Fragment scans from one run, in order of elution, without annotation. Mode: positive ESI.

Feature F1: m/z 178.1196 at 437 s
119.049 42
136.026 24
154.933 27
175.110 37
178.123 100

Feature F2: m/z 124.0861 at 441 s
82.026 15
100.055 18
124.086 100

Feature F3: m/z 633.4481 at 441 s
158.963 17
210.123 20
235.080 17
242.994 20
269.875 23
299.209 22
301.137 21
301.183 17
301.210 18
302.142 19
305.121 19
305.253 15
309.904 16
319.190 21
320.901 22
322.331 17
324.010 16
334.859 24
337.118 24
349.133 17
353.078 15
353.257 18
354.888 22
363.690 18
385.956 26
441.146 19
452.889 27
453.173 19
536.070 18
538.291 22
567.143 21
591.360 22
596.102 19
629.617 18
631.429 28
633.456 100

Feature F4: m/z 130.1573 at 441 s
88.005 97
106.012 81
111.019 100
130.160 87

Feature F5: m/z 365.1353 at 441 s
185.035 28
203.063 34
218.122 30
231.909 41
240.260 37
285.260 18
322.074 21
323.148 21
327.228 21
331.203 23
344.174 29
345.222 30
363.211 27
363.258 21
365.135 100

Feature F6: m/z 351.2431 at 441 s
115.998 72
131.025 47
131.043 100
131.089 51
147.085 70
155.017 46
161.095 61
176.045 85
234.042 8
240.226 28
283.889 72
295.196 46
301.234 72
306.004 70
311.200 93
312.187 73
313.209 27
313.273 77
313.297 54
316.097 42
331.315 69
331.369 24
349.256 43

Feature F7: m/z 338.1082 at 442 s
104.042 36
139.988 56
141.141 70
158.958 64
176.972 36
177.091 73
181.947 48
184.012 52
205.085 44
221.050 43
252.029 37
261.068 47
273.137 48
282.818 18
295.138 46
302.180 100
322.334 35
336.188 48

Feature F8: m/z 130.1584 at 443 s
79.015 86
98.017 83
111.021 100
130.160 79

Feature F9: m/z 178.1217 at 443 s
96.965 18
101.954 25
119.047 14
128.963 14
133.841 27
155.989 3
159.003 24
165.040 20
178.122 100

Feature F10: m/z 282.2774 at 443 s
83.090 13
93.065 13
97.094 13
99.077 14
101.086 13
109.107 15
110.102 11
111.109 10
114.089 13
121.104 10
135.115 15
138.134 11
139.112 10
149.131 10
156.138 9
158.092 12
170.156 11
191.183 13
194.003 13
208.211 12
212.215 11
221.858 10
240.223 12
240.266 11
242.242 11
243.056 10
243.232 10
247.158 11
247.241 22
251.175 10
264.267 11
265.257 18
265.290 13
267.229 10
277.057 13
282.275 100

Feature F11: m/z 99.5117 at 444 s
97.010 93
97.024 100

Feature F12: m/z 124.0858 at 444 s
79.017 36
86.938 33
98.043 12
100.033 33
124.086 100

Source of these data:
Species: Homo sapiens
Instrument: maXis
Sample: method: C18 reverse phase, ESI positive, maXis Impact HD; material: skin swab, pinky finger; extract: ethanol-water (1:1)
Dataset: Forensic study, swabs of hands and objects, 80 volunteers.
